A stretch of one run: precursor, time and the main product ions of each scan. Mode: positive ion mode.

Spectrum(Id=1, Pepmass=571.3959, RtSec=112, masses=[59.064, 89.061, 133.086, 134.089, 177.112, 178.114, 284.177, 327.201, 328.206, 371.228, 372.231, 554.431], heights=[9, 16, 30, 9, 18, 7, 3, 6, 6, 80, 100, 27])

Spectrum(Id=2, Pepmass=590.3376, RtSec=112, masses=[100.112, 183.041, 184.073, 229.001, 379.107, 435.169, 473.261, 491.232, 530.126, 532.332, 573.406, 573.447, 590.336], heights=[6, 6, 3, 19, 5, 85, 3, 18, 5, 5, 3, 2, 100])

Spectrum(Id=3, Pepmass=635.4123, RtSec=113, masses=[104.107, 184.075, 500.149, 519.254, 548.379, 553.271, 557.152, 558.166, 573.153, 573.184, 575.274, 600.451, 600.468, 616.177, 617.179, 618.179, 632.887, 633.394, 635.411], heights=[1, 1, 1, 1, 1, 1, 1, 1, 1, 1, 3, 1, 1, 1, 2, 13, 1, 1, 100])

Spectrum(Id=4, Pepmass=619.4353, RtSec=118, masses=[88.079, 88.114, 89.117, 119.085, 531.276, 532.277, 559.370, 560.169, 619.438], heights=[1, 32, 6, 2, 2, 10, 2, 4, 100])

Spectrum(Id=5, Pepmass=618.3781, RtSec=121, masses=[88.077, 88.114, 119.086, 133.066, 263.128, 307.120, 397.202, 411.180, 531.274, 533.344, 559.171, 618.375], heights=[2, 26, 2, 1, 1, 1, 1, 1, 10, 1, 2, 100])

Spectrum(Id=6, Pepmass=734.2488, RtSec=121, masses=[616.175, 638.154, 674.230, 734.250], heights=[100, 10, 25, 13])

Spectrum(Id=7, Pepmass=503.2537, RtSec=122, masses=[83.053, 88.114, 119.088, 129.073, 133.065, 171.115, 175.015, 216.126, 227.050, 231.079, 257.057, 283.112, 313.121, 369.173, 369.196, 382.188, 420.966, 435.167, 444.250, 445.777, 447.196, 467.391, 503.257], heights=[2, 2, 4, 2, 5, 7, 4, 1, 10, 4, 4, 8, 36, 2, 5, 6, 2, 8, 4, 4, 41, 4, 100])

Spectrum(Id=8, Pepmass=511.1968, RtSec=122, masses=[86.098, 104.108, 105.112, 125.000, 166.063, 184.073, 185.076, 258.109, 327.289, 328.292, 434.272, 455.138, 493.348, 511.199], heights=[4, 21, 7, 6, 2, 100, 32, 2, 2, 7, 3, 7, 59, 20])

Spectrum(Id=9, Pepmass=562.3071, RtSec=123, masses=[59.062, 74.099, 104.105, 119.088, 133.069, 135.080, 263.129, 313.116, 397.195, 397.212, 433.144, 433.159, 433.167, 473.260, 527.432, 531.228, 531.269, 532.328, 532.349, 533.354, 545.272, 562.304], heights=[1, 14, 1, 8, 1, 1, 2, 1, 2, 1, 1, 3, 1, 4, 1, 2, 22, 4, 3, 3, 8, 100])

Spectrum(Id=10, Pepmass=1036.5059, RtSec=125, masses=[119.086, 307.117, 397.201, 411.180, 531.273, 548.300, 1036.506], heights=[4, 2, 6, 3, 100, 41, 36])

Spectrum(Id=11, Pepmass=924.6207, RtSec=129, masses=[195.123, 377.326, 394.352, 510.357, 531.274, 548.303, 864.588, 924.621], heights=[35, 61, 100, 2, 6, 2, 2, 15])

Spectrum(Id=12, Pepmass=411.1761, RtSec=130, masses=[59.061, 83.046, 86.101, 91.059, 105.074, 133.066, 198.037, 215.113, 277.106, 296.182, 308.163, 310.168, 347.117, 351.200, 351.222, 370.126, 370.198, 370.219, 411.178], heights=[3, 4, 3, 5, 12, 82, 6, 4, 7, 5, 7, 91, 4, 29, 13, 2, 26, 6, 100])

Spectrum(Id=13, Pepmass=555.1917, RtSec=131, masses=[404.164, 421.192, 497.284, 553.400], heights=[100, 3, 3, 3])

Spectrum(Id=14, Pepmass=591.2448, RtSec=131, masses=[59.063, 60.066, 119.087, 264.127, 339.250, 531.162, 531.281, 531.330, 532.281, 533.279, 533.337, 556.431, 573.449, 589.565, 591.242], heights=[28, 3, 2, 2, 12, 2, 1, 2, 7, 3, 3, 2, 2, 2, 100])

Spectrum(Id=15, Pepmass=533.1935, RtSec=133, masses=[119.085, 161.095, 175.111, 231.174, 382.184, 474.266, 533.192], heights=[3, 10, 4, 26, 100, 8, 73])

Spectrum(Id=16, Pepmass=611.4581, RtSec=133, masses=[280.234, 295.195, 313.201, 355.220, 392.353, 403.353, 404.361, 510.349, 540.457, 551.432, 558.455, 558.482, 573.433, 576.468, 594.476], heights=[4, 100, 2, 7, 2, 3, 3, 3, 2, 88, 8, 3, 3, 29, 22])

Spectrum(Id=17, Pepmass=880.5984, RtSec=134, masses=[119.084, 133.063, 151.096, 235.153, 253.157, 261.106, 333.303, 350.322, 397.190, 397.204, 411.182, 531.272, 548.296, 563.280, 623.182, 624.201, 760.505, 820.390, 820.559, 880.596], heights=[9, 2, 9, 2, 2, 4, 10, 19, 4, 2, 3, 100, 38, 2, 7, 3, 4, 4, 3, 31])

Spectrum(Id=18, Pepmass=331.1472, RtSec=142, masses=[91.057, 92.060, 98.984, 131.084, 149.024, 150.026, 176.997, 205.098, 206.090, 206.100, 220.124, 221.096, 223.148, 225.070, 235.147, 236.121, 237.164, 240.073, 251.142, 252.992, 254.208, 281.111, 296.213, 313.133, 314.145, 314.249, 314.274, 331.145], heights=[18, 14, 11, 2, 26, 28, 3, 10, 8, 3, 56, 4, 2, 5, 60, 9, 5, 2, 7, 2, 2, 6, 4, 9, 29, 4, 7, 100])

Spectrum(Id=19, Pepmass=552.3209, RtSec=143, masses=[88.113, 119.081, 119.091, 120.089, 184.073, 223.149, 235.139, 237.163, 291.200, 299.113, 331.150, 331.166, 384.178, 385.197, 465.236, 492.192, 496.335, 496.350, 511.193, 511.309, 516.453, 534.458, 535.285, 535.389, 535.443, 552.322], heights=[28, 1, 1, 1, 8, 2, 6, 1, 1, 3, 4, 1, 1, 2, 3, 1, 7, 2, 10, 14, 2, 9, 14, 3, 7, 100])

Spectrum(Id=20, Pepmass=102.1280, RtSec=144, masses=[58.069, 60.048, 60.084, 72.084, 74.100, 102.129], heights=[11, 70, 14, 2, 8, 100])

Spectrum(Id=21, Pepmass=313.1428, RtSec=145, masses=[91.056, 93.033, 110.056, 121.030, 127.084, 149.023, 205.088, 212.127, 281.248, 295.195, 296.172, 313.140], heights=[99, 3, 3, 9, 4, 100, 34, 6, 7, 4, 10, 56])

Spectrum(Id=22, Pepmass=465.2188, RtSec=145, masses=[119.086, 129.073, 131.086, 165.041, 167.077, 197.070, 208.124, 209.128, 211.052, 220.124, 223.149, 225.067, 235.148, 237.161, 251.140, 281.108, 299.138, 313.138, 331.144, 361.202, 382.197, 403.199, 403.212, 403.254, 405.222, 405.290, 421.166, 465.219], heights=[6, 3, 3, 2, 3, 3, 4, 6, 3, 37, 21, 11, 100, 22, 4, 17, 3, 4, 72, 29, 4, 3, 7, 5, 8, 4, 4, 47])

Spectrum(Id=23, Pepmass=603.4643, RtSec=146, masses=[59.065, 101.108, 321.210, 323.274, 339.240, 437.195, 443.352, 543.183, 543.375, 545.422, 547.367, 562.375, 567.407, 571.446, 585.353, 585.503], heights=[3, 3, 100, 3, 5, 2, 2, 4, 6, 8, 3, 5, 10, 3, 3, 3])

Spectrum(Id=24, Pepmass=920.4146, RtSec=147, masses=[521.141, 594.171, 638.157, 656.173, 920.411], heights=[5, 10, 68, 6, 100])

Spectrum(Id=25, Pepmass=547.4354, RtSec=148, masses=[104.110, 105.113, 342.309, 395.287, 396.179, 433.320, 487.277, 488.283, 493.404, 529.424, 547.428], heights=[7, 2, 2, 3, 2, 1, 13, 70, 3, 10, 100])

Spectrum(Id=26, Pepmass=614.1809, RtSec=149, masses=[133.087, 140.117, 263.234, 279.233, 280.237, 281.241, 317.265, 392.348, 407.370, 407.392, 437.348, 489.054, 495.141, 541.333, 555.134, 555.160, 560.472, 561.479, 578.497, 579.490, 597.474, 597.505, 614.180], heights=[1, 1, 1, 1, 2, 3, 1, 1, 1, 1, 1, 1, 2, 1, 1, 9, 1, 5, 1, 13, 1, 8, 100])

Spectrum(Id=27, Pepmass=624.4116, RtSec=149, masses=[59.063, 100.117, 184.072, 219.123, 503.232, 504.314, 507.290, 524.381, 525.362, 525.387, 562.288, 562.322, 564.333, 606.401, 624.418], heights=[34, 3, 4, 4, 5, 6, 2, 14, 6, 8, 9, 30, 13, 34, 100])

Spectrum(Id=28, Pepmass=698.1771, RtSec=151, masses=[338.024, 521.139, 525.175, 526.178, 579.144, 581.230, 581.256, 582.242, 594.165, 637.305, 638.157, 638.307, 656.163, 659.281, 698.179], heights=[2, 9, 3, 4, 3, 3, 4, 32, 17, 12, 100, 94, 8, 2, 48])

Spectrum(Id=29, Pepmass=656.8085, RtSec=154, masses=[337.022, 395.091, 525.177, 526.184, 527.182, 528.190, 581.242, 582.248, 583.247, 584.252, 616.176, 637.303, 638.306, 639.309, 640.313, 648.299, 654.330, 656.808], heights=[4, 2, 5, 4, 9, 3, 32, 11, 40, 16, 16, 96, 12, 100, 65, 3, 13, 30])

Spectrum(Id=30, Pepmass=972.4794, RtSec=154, masses=[581.241, 637.304, 638.309, 654.331, 655.333, 972.476], heights=[14, 100, 14, 27, 3, 19])

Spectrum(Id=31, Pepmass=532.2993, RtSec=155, masses=[117.071, 119.086, 120.089, 133.064, 134.069, 135.077, 235.148, 236.152, 243.103, 262.114, 263.126, 264.129, 307.118, 308.120, 397.198, 398.204, 411.178, 412.184, 473.261], heights=[2, 100, 37, 20, 8, 2, 4, 3, 4, 2, 11, 11, 6, 6, 7, 18, 5, 15, 4])

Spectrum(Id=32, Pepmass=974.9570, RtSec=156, masses=[581.242, 582.244, 637.302, 638.304, 639.310, 640.313, 654.333, 655.334, 659.286, 660.288, 966.439, 974.957], heights=[12, 3, 100, 17, 6, 3, 16, 3, 67, 7, 3, 60])

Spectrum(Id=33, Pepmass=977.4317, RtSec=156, masses=[659.286, 660.290, 977.433], heights=[100, 11, 75])

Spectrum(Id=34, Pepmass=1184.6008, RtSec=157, masses=[119.086, 397.200, 411.179, 531.273, 548.300, 637.305, 654.330, 1184.598], heights=[3, 5, 3, 100, 10, 9, 3, 45])

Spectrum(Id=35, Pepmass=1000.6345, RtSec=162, masses=[151.097, 347.315, 363.311, 364.258, 364.309, 364.342, 531.285, 532.279, 616.177, 637.287, 644.316, 938.419, 940.418, 1000.620], heights=[35, 39, 4, 3, 2, 100, 3, 4, 13, 9, 10, 5, 5, 61])

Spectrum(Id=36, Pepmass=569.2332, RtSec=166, masses=[400.354, 416.355, 418.375, 434.391, 498.442, 507.245, 515.430, 515.452, 516.420, 516.446, 533.441, 534.460, 552.472, 567.416, 569.229], heights=[1, 1, 2, 1, 2, 1, 1, 2, 1, 7, 1, 22, 12, 1, 100])

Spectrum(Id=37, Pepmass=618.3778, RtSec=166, masses=[88.076, 88.113, 119.087, 133.065, 263.126, 397.187, 397.208, 411.178, 500.147, 531.270, 558.147, 559.143, 559.176, 618.375], heights=[3, 41, 2, 1, 2, 1, 1, 1, 1, 17, 1, 1, 3, 100])

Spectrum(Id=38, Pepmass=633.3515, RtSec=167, masses=[102.128, 103.087, 498.148, 533.278, 555.142, 560.149, 571.174, 615.169, 616.173, 633.361], heights=[4, 5, 15, 2, 4, 4, 20, 6, 100, 29])

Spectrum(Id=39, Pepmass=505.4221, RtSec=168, masses=[119.082, 231.178, 235.139, 363.304, 462.265, 469.407, 487.403, 488.247, 488.282, 488.303, 505.421], heights=[4, 3, 5, 3, 8, 35, 14, 50, 25, 6, 100])

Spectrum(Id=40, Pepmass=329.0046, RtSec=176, masses=[59.064, 80.975, 98.986, 174.993, 176.990, 181.048, 247.005, 250.994, 251.003, 252.994, 253.011, 270.144, 312.312], heights=[15, 8, 100, 50, 17, 15, 4, 9, 43, 44, 27, 41, 15])

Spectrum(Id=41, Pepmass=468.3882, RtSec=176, masses=[89.060, 133.085, 177.114, 177.119, 185.161, 195.125, 239.148, 283.172, 314.337, 327.343, 405.382, 415.359, 433.358, 433.377, 451.369, 451.431, 468.385], heights=[5, 10, 3, 2, 1, 2, 3, 53, 2, 5, 4, 11, 5, 4, 21, 2, 100])

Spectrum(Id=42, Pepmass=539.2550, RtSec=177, masses=[86.099, 104.105, 107.046, 144.061, 145.060, 159.081, 175.015, 184.074, 185.074, 206.160, 223.162, 235.208, 246.235, 356.320, 376.365, 376.379, 391.364, 392.358, 458.420, 483.175, 483.194, 486.405, 504.411, 521.378, 521.405, 522.422, 539.259], heights=[2, 6, 4, 2, 6, 10, 5, 40, 6, 5, 3, 4, 4, 3, 3, 3, 3, 14, 5, 8, 7, 8, 31, 16, 10, 100, 71])

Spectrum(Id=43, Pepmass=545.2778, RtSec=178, masses=[165.031, 183.041, 229.001, 379.109, 435.170, 545.278], heights=[3, 16, 33, 9, 100, 37])

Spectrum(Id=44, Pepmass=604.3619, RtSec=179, masses=[59.063, 74.099, 119.086, 229.004, 397.196, 427.297, 435.163, 435.182, 436.169, 531.269, 533.471, 544.379, 545.287, 546.279, 572.430, 586.516, 587.324, 604.356], heights=[1, 18, 2, 3, 1, 2, 2, 5, 3, 27, 1, 2, 3, 3, 1, 6, 22, 100])

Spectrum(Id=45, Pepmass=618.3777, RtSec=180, masses=[88.079, 88.113, 119.088, 133.070, 161.128, 183.039, 235.139, 263.120, 397.197, 411.174, 435.165, 500.154, 500.165, 531.274, 545.154, 545.271, 545.299, 557.164, 558.148, 558.173, 559.165, 573.331, 616.186], heights=[7, 100, 10, 3, 2, 3, 2, 4, 4, 5, 14, 3, 3, 32, 4, 5, 3, 3, 2, 4, 28, 3, 3])

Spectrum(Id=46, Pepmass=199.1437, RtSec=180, masses=[54.988, 55.060, 57.939, 74.098, 74.940, 83.086, 84.081, 85.944, 97.987, 98.961, 98.976, 99.011, 113.074, 115.049, 115.093, 116.059, 116.946, 121.100, 140.003, 140.073, 157.096, 157.136, 157.975, 158.009, 158.019, 181.022, 181.123, 199.142], heights=[17, 3, 18, 7, 5, 3, 10, 4, 11, 15, 86, 3, 6, 5, 3, 3, 12, 3, 20, 7, 41, 7, 63, 40, 7, 8, 6, 100])

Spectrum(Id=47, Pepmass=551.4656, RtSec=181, masses=[119.082, 133.067, 165.166, 211.139, 243.206, 265.220, 279.234, 373.313, 391.321, 399.365, 401.339, 405.334, 417.383, 437.366, 491.229, 497.440, 515.427, 515.450, 519.380, 533.454, 533.509, 534.270, 534.289, 534.309, 534.453, 551.466], heights=[4, 3, 2, 2, 2, 5, 6, 4, 2, 2, 2, 2, 8, 2, 2, 16, 6, 27, 2, 87, 2, 11, 10, 2, 2, 100])

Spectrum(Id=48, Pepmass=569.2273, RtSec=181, masses=[81.069, 134.068, 237.102, 249.215, 266.216, 319.224, 322.285, 402.341, 418.377, 498.432, 498.452, 509.223, 509.347, 516.448, 533.468, 534.459, 551.463, 552.471, 569.226], heights=[1, 1, 1, 1, 2, 2, 1, 1, 7, 6, 2, 6, 1, 18, 2, 41, 3, 30, 100])

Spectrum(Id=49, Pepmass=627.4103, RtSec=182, masses=[166.096, 219.174, 432.391, 434.388, 434.409, 505.185, 565.365, 567.365, 583.236, 591.392, 610.375, 610.402, 627.411], heights=[4, 100, 2, 4, 2, 6, 4, 4, 4, 7, 7, 5, 98])

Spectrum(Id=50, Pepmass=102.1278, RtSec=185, masses=[58.068, 60.048, 60.085, 72.083, 74.100, 102.129], heights=[13, 100, 15, 3, 10, 95])

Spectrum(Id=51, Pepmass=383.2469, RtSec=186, masses=[323.227, 341.240, 383.251], heights=[100, 3, 25])

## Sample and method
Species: Homo sapiens
This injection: material: postmortem serum; clinical group: control (non-SIDS death); method: positive mode
Study: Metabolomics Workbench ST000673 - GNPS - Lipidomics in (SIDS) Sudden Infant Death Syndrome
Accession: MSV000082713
